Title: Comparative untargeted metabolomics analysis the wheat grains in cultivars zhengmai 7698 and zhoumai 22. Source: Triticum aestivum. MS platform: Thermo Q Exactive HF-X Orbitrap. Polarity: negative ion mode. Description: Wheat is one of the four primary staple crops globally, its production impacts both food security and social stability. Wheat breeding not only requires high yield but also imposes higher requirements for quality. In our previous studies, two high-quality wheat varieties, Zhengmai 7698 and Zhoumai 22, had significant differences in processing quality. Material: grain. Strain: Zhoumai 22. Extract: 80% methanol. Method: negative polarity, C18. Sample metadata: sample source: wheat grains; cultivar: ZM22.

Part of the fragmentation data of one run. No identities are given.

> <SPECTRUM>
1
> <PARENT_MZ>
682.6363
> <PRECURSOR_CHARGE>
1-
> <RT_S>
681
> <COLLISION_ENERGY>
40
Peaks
682.6369   100
337.3480   37
383.3543   19
301.0056   12
255.2328   11
253.2172   9
225.2234   7
267.2339   7
426.3976   6
438.3943   4
365.3426   4
88.0392   3
60.0446   3
528.0422   2
117.0793   2
382.3716   2
END

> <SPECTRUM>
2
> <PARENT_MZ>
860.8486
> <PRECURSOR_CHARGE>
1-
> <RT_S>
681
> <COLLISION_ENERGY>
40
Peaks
300.9762   100
712.1171   37
301.0178   30
429.8636   14
204.1402   14
76.9744   14
206.2634   13
265.1353   12
75.9781   12
END

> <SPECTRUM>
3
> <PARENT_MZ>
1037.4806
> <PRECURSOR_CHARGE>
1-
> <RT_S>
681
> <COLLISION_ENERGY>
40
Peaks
300.9857   100
711.1210   32
833.5341   20
1004.7151   13
72.0378   12
END

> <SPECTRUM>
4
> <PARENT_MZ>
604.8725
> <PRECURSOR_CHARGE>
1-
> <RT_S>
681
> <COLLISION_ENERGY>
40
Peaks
300.9694   100
301.0135   90
62.5282   52
62.5315   38
553.8660   33
376.5435   27
245.4076   26
409.6255   23
END

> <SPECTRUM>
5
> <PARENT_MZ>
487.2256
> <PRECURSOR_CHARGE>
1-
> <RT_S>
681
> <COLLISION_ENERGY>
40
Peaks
213.9624   100
112.9861   50
351.2560   48
213.9242   36
221.7470   36
283.2665   36
300.9958   33
214.0031   27
146.9610   21
252.8329   17
214.0359   14
213.8961   14
161.8527   13
END

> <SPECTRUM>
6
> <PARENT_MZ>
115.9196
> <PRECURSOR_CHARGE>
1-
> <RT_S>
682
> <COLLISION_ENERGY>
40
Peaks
115.9197   100
62.4640   22
99.9256   19
68.6801   7
53.9980   7
END

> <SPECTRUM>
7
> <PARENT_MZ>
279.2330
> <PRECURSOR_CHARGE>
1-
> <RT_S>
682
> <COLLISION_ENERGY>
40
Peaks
279.2331   100
164.9286   2
120.9622   1
259.0023   1
238.9961   1
148.9579   1
146.9613   1
218.9888   1
136.9322   1
90.9489   1
253.8174   1
174.9577   1
190.9928   1
62.0901   1
END

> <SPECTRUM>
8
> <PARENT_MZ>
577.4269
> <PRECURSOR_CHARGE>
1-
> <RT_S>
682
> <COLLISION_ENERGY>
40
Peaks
174.9555   100
577.4270   90
304.9138   90
146.9603   55
562.4026   20
300.9876   19
133.0285   17
236.9483   11
372.9062   9
304.9515   4
177.0198   4
118.9655   4
160.0166   3
175.9591   3
352.1167   3
60.0046   2
END

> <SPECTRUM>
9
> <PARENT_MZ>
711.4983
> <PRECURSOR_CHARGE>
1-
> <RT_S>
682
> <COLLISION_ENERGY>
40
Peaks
300.9990   100
281.2493   80
279.2342   76
711.5058   28
280.2411   18
78.9586   15
90.9449   12
END

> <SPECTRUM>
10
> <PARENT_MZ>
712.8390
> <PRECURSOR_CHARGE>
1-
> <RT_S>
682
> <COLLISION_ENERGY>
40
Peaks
300.9987   100
666.6532   32
711.2599   30
279.2364   25
282.2565   24
281.2519   23
664.0521   16
711.1292   16
350.0285   16
END

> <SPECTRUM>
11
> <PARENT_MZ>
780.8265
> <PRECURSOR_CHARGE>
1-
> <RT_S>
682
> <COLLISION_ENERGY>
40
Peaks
300.9994   100
547.4246   26
602.6818   22
289.7760   20
255.2386   20
432.9122   19
309.0073   18
END

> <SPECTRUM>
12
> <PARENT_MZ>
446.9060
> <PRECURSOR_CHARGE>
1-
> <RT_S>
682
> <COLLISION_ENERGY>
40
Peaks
174.9554   100
146.9603   47
242.9435   45
310.9307   6
301.0014   4
118.9653   4
174.9306   2
160.9776   2
242.9171   1
130.9667   1
174.9208   1
END
